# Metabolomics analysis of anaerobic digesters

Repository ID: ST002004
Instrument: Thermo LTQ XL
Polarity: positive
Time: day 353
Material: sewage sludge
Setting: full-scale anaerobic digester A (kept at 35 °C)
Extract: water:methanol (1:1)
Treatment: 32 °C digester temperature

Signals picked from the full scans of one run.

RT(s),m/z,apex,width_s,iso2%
5,268.097,1.7e4,5,-
6,81.987,3.6e4,20,-
7,123.092,1.1e4,6,-
11,326.064,9.4e3,12,-
12,88.075,3.6e5,8,-
12,60.044,3.6e5,13,-
13,286.122,1.1e4,15,-
15,164.110,1.5e5,12,-
16,111.066,1.9e4,16,-
18,105.042,1.3e4,21,-
18,114.091,1.2e4,29,-
18,65.019,7.6e3,11,-
20,88.075,3.7e5,11,-
20,166.974,1.2e4,17,-
21,74.096,5.2e4,6,-
23,260.933,9.0e4,16,-
23,262.929,1.5e4,5,-
23,269.103,1.0e4,12,-
25,344.225,3.7e5,6,2
25,316.193,8.8e4,7,-
25,358.240,6.8e4,7,-
26,268.103,1.6e5,12,4
27,88.075,2.2e5,5,-
27,351.138,1.1e4,13,-
28,60.044,3.7e5,20,-
28,59.060,2.4e5,9,-
28,180.976,1.3e4,10,-
30,64.015,3.6e5,4,-
30,468.388,1.4e4,7,-
31,104.992,9.2e3,18,-
32,427.377,8.0e4,5,-
32,277.960,2.9e4,17,-
32,536.436,1.4e4,6,-
32,324.256,1.2e4,8,-
33,512.414,1.5e4,6,-
33,368.028,7.8e3,19,-
34,296.225,1.3e4,7,-
35,60.044,3.0e5,4,-
35,270.279,5.4e4,5,-
35,254.154,3.1e4,4,-
35,310.241,2.0e4,8,-
35,566.280,1.0e4,5,-
36,333.300,1.5e5,5,-
36,372.274,4.9e4,5,-
36,480.242,3.5e4,5,-
36,336.201,3.1e4,5,-
36,347.315,1.8e4,5,-
36,319.175,1.7e4,5,-
36,408.222,1.7e4,6,-
36,350.217,1.5e4,4,-
36,276.144,1.5e4,6,-
36,361.331,1.4e4,5,-
36,227.127,1.1e4,9,-
36,355.281,1.1e4,8,-
36,415.136,1.1e4,4,-
36,242.143,9.9e3,4,-
36,399.250,9.9e3,5,-
37,394.207,1.2e5,4,-
37,377.180,7.1e4,5,-
37,322.186,6.0e4,5,-
37,305.159,4.8e4,5,-
37,408.368,3.4e4,9,-
37,364.342,3.0e4,6,-
37,391.341,2.7e4,8,-
37,267.172,1.5e4,6,-
37,422.383,1.3e4,7,-
37,378.357,1.1e4,7,-
37,371.256,9.8e3,6,-
37,245.988,8.7e3,9,-
37,275.258,8.7e3,7,-
37,393.285,8.3e3,6,-
37,306.300,8.0e3,5,-
37,273.185,7.8e3,7,-
38,291.143,3.2e5,5,-
38,350.326,1.0e5,7,-
38,319.284,5.4e4,7,-
38,205.107,4.1e4,4,-
38,151.096,3.6e4,5,-
38,329.099,3.2e4,4,-
38,466.409,2.3e4,7,-
38,313.125,1.5e4,5,-
38,228.961,1.3e4,7,-
38,149.022,8.8e3,19,-
38,275.175,8.2e3,4,-
39,336.311,7.5e4,6,-
39,473.265,1.2e4,10,-
39,405.357,8.1e3,4,-
40,432.237,2.0e5,5,-
40,357.311,1.7e5,5,-
40,415.211,1.6e5,5,-
40,524.451,1.5e4,7,-
40,249.206,1.3e4,6,-
40,308.279,1.3e4,6,-
40,453.166,1.2e4,6,-
40,133.027,1.1e4,11,-
40,209.153,1.0e4,12,-
41,394.352,5.3e4,6,-
41,425.136,4.5e4,5,-
41,445.233,3.3e4,6,-
41,377.326,3.3e4,8,-
41,474.248,1.9e4,5,-
41,228.232,1.9e4,5,-
41,216.159,1.6e4,7,-
41,293.105,1.4e4,5,-
41,291.216,7.9e3,6,-
42,380.337,6.9e4,5,-
42,268.227,1.3e4,6,-
42,584.560,1.1e4,6,-
42,366.284,9.4e3,5,-
42,502.279,9.3e3,9,-
42,228.195,7.9e4,5,-
42,363.310,3.0e4,5,-
42,452.394,2.4e4,9,-
42,111.066,1.5e4,6,-
42,570.544,1.4e4,5,-
42,352.306,1.3e4,4,-
42,459.350,1.2e4,9,-
42,424.326,1.0e4,4,-
42,291.253,9.3e3,6,-
42,288.118,9.0e3,17,-
43,333.205,2.3e4,3,-
43,214.180,1.7e4,6,-
43,279.216,1.5e4,5,-
43,488.336,1.4e4,4,-
43,221.174,1.2e4,4,-
43,298.274,7.8e3,6,-
44,207.159,7.5e4,6,-
44,243.170,3.1e4,5,-
44,81.987,2.7e4,26,-
44,224.185,2.2e4,5,-
44,287.058,1.6e4,5,-
44,105.042,1.4e4,10,-
44,482.368,1.3e4,11,-
44,276.195,1.2e4,4,-
44,317.247,1.0e4,6,-
44,253.162,9.9e3,6,-
44,82.052,8.4e3,25,-
45,438.378,5.0e4,5,-
45,244.227,4.8e4,5,-
45,249.169,2.2e4,4,-
45,510.435,2.0e4,8,-
45,208.154,1.3e4,4,-
45,540.409,1.3e4,7,-
45,656.494,1.1e4,5,-
45,266.196,9.6e3,4,-
46,60.044,3.2e5,8,-
46,424.363,1.0e5,4,-
46,490.352,6.8e4,4,-
46,324.238,3.9e4,5,-
46,159.043,3.6e4,5,-
46,111.066,1.2e4,22,-
46,271.151,1.1e4,5,-
46,227.164,1.1e4,5,-
47,288.253,2.0e5,3,-
47,144.982,1.1e5,5,-
47,502.372,8.0e4,4,-
47,146.980,3.6e4,7,-
47,382.280,3.5e4,5,-
47,286.237,3.1e4,3,-
47,231.159,2.8e4,5,-
47,440.321,2.8e4,6,-
47,498.363,2.4e4,7,-
47,142.016,2.0e4,9,-
47,554.461,1.7e4,5,-
47,429.298,1.1e4,6,-
47,568.477,8.0e3,7,-
48,251.185,3.6e5,4,-
48,309.227,2.7e5,3,-
48,193.143,1.0e5,3,-
48,297.242,9.9e4,4,-
48,295.227,8.1e4,4,-
48,468.389,8.0e4,4,-
48,482.405,6.0e4,4,-
48,496.420,3.3e4,5,-
48,273.167,3.1e4,5,-
48,546.400,3.0e4,3,-
48,192.138,2.2e4,4,-
48,325.238,2.0e4,4,-
48,225.148,1.0e4,11,-
48,213.148,8.1e3,5,-
49,512.414,1.0e5,4,-
49,556.441,8.2e4,4,-
49,526.430,7.5e4,5,-
49,570.456,6.3e4,5,-
49,324.069,5.9e4,5,-
49,331.209,4.2e4,3,-
49,458.332,3.2e4,3,-
49,289.162,2.6e4,9,-
49,114.091,2.2e4,4,-
49,614.447,2.1e4,7,-
49,391.284,2.1e4,4,-
49,268.096,1.1e4,6,-
49,95.060,8.2e3,24,-
50,244.190,5.5e4,4,-
50,284.222,5.1e4,4,-
50,556.405,4.6e4,4,-
50,256.263,2.9e4,3,-
50,316.284,2.4e4,6,-
50,308.095,2.3e4,4,-
50,302.268,1.6e4,8,-
50,672.489,1.5e4,6,-
50,615.451,1.5e4,5,-
50,602.428,1.2e4,4,-
50,617.432,1.1e4,5,-
50,56.049,1.1e4,14,-
50,66.148,1.1e4,11,-
50,242.175,1.0e4,6,-
50,281.195,9.3e3,9,-
50,181.028,7.8e3,5,-
51,300.289,3.2e5,4,-
51,286.273,7.6e4,4,-
51,372.222,2.5e4,4,-
51,380.191,2.0e4,4,-
51,416.248,1.1e4,4,-
51,430.301,8.0e3,6,-
52,406.202,2.8e5,4,-
52,304.299,9.4e4,4,-
52,326.378,2.1e4,4,-
52,246.206,1.8e4,13,-
52,270.315,1.1e4,4,-
52,192.141,9.1e3,7,-
52,124.086,2.6e4,10,-
52,356.352,2.1e4,7,-
52,399.358,2.0e4,4,-
52,286.118,1.1e4,8,-
52,83.060,9.1e3,4,-
53,123.091,1.4e5,9,-
53,101.071,4.3e4,12,-
53,330.336,3.6e4,5,-
53,358.367,2.7e4,5,-
53,118.086,2.1e4,17,-
53,334.295,1.9e4,5,-
53,165.109,1.7e4,12,-
54,328.320,2.2e4,8,-
54,209.138,1.0e4,8,-
56,302.305,5.9e4,6,-
56,372.347,2.4e4,8,-
56,370.331,1.0e4,8,-
57,74.096,5.8e4,53,-
57,227.175,2.3e4,5,-
57,165.109,1.7e4,3,-
57,59.061,1.3e4,7,-
59,244.263,1.2e4,8,-
61,318.300,3.7e4,7,-
61,88.063,1.7e4,17,-
61,131.081,9.7e3,12,-
61,81.044,8.7e3,17,-
62,230.247,2.2e4,6,-
62,287.116,2.7e4,6,-
62,105.090,1.0e4,7,-
62,194.069,1.0e4,10,-
62,141.066,8.1e3,7,-
63,71.037,9.9e3,15,-
64,285.046,6.6e4,81,-
64,83.060,5.4e4,13,-
64,114.091,1.5e4,34,-
64,712.066,1.4e4,40,-
65,64.015,1.7e5,4,-
65,230.046,1.4e4,54,-
66,173.078,8.3e3,32,-
67,716.060,1.3e4,18,-
67,503.376,8.5e3,11,-
68,714.063,1.4e4,26,-
68,142.016,1.2e4,7,-
71,195.122,2.0e5,9,-
71,217.104,3.7e4,42,-
71,64.015,2.1e5,11,-
71,83.060,4.6e4,10,-
71,285.032,7.9e3,17,-
72,177.043,1.7e5,28,-
72,179.040,1.5e5,63,-
72,243.097,7.6e3,15,-
73,709.072,9.6e4,120,-
73,199.180,1.0e4,36,-
73,234.040,9.3e3,18,-
73,419.276,8.0e3,16,-
73,283.035,7.8e3,24,-
74,168.122,2.9e4,30,-
74,424.363,9.7e3,11,-
74,660.048,8.1e3,26,-
75,59.060,3.3e5,5,-
75,151.096,6.1e4,33,-
76,60.044,1.4e5,22,-
76,89.059,1.4e4,11,-
76,165.113,9.0e3,8,-
78,707.075,2.6e4,79,-
79,232.043,2.1e4,59,-
79,196.067,8.7e3,25,-
79,607.030,7.6e3,14,-
79,552.059,7.5e3,13,-
80,715.063,1.7e5,121,-
80,283.049,3.9e4,81,-
80,105.090,1.1e4,21,-
80,287.029,1.0e4,23,-
81,88.063,1.6e4,15,-
81,64.015,2.6e5,6,-
81,122.096,1.1e4,27,-
81,512.414,9.4e3,44,-
81,285.032,7.9e3,9,-
82,83.060,5.5e4,24,-
82,336.053,4.0e4,82,-
83,60.044,1.8e5,6,-
83,144.138,7.9e3,8,-
84,114.091,1.1e4,15,-
86,105.042,8.1e3,31,-
88,59.060,2.9e5,6,-
88,88.063,1.5e4,16,-
89,166.107,9.6e3,8,-
89,81.044,8.9e3,11,-
90,181.037,2.8e4,67,-
91,195.122,2.8e5,23,-
91,64.015,2.5e5,5,-
91,60.044,2.0e5,7,-
91,212.149,4.0e4,40,-
92,215.088,1.3e4,36,-
92,721.054,1.6e4,35,-
92,245.076,1.2e4,26,-
92,289.040,1.2e4,33,-
94,159.043,2.8e4,44,-
94,142.016,2.1e4,57,-
94,124.087,9.3e3,15,-
95,175.096,6.9e4,18,-
95,287.116,1.5e4,25,-
95,165.113,8.6e3,28,-
95,82.052,8.0e3,15,-
96,210.133,3.5e4,35,-
97,711.069,1.9e5,121,-
97,717.061,1.0e5,87,-
97,89.059,2.6e4,4,-
97,133.085,1.2e4,32,-
100,81.044,9.2e3,42,-
102,64.015,2.9e5,12,-
102,79.989,2.7e5,11,-
102,60.044,2.5e5,15,-
103,285.032,1.1e4,5,-
103,391.283,7.8e3,29,-
104,177.043,1.5e5,47,-
104,114.091,1.6e4,28,-
104,288.109,1.1e4,15,-
104,397.294,9.0e3,65,-
105,59.060,2.8e5,15,-
105,482.404,1.6e4,85,-
106,287.116,1.4e4,21,-
107,81.987,1.2e4,30,-
107,452.393,1.1e4,63,-
107,122.096,9.2e3,15,-
107,71.037,7.8e3,38,-
109,438.378,1.6e4,66,-
110,79.989,3.2e5,12,-
110,59.060,2.9e5,6,-
110,88.075,9.5e4,65,-
110,394.352,1.4e4,65,-
111,257.178,8.2e3,72,-
112,266.124,1.5e4,38,-
112,95.024,7.7e3,40,-
113,130.159,1.8e4,6,-
114,64.015,3.2e5,11,-
115,101.070,1.1e4,25,-
116,60.044,2.3e5,3,-
116,95.060,8.0e3,15,-
117,716.060,1.1e4,23,-
118,503.376,8.2e3,40,-
119,59.060,2.8e5,11,-
120,64.015,3.0e5,6,-
120,122.096,8.9e3,16,-
122,79.989,3.1e5,5,-
125,261.130,2.2e4,72,-
125,82.052,9.4e3,40,-
126,254.159,4.4e4,59,-
126,81.987,1.2e4,13,-
127,60.044,2.8e5,12,-
127,219.122,2.6e4,63,-
127,79.029,7.9e3,11,-
127,377.326,7.6e3,6,-
128,239.148,1.1e5,61,-
130,735.993,7.8e3,55,-
131,287.116,1.6e4,17,-
131,81.987,1.4e4,6,-
131,124.087,8.2e3,9,-
132,60.044,2.9e5,5,-
132,256.175,6.4e4,64,-
132,96.921,7.9e3,6,-
133,459.350,1.1e4,24,-
133,59.060,3.0e5,11,-
134,279.158,1.3e4,28,-
135,64.015,3.6e5,5,-
135,114.091,1.6e4,16,-
135,105.042,1.2e4,16,-
136,59.060,2.9e5,11,-
137,56.049,8.2e3,33,-
138,64.015,4.1e5,5,-
138,60.044,3.0e5,5,-
143,181.037,2.4e4,6,-
145,164.110,1.6e5,56,-
145,415.324,1.0e4,22,-
146,59.060,3.0e5,4,-
146,242.284,5.4e4,29,-
147,304.299,9.9e3,21,-
148,105.042,1.4e4,24,-
149,272.170,8.8e3,24,-
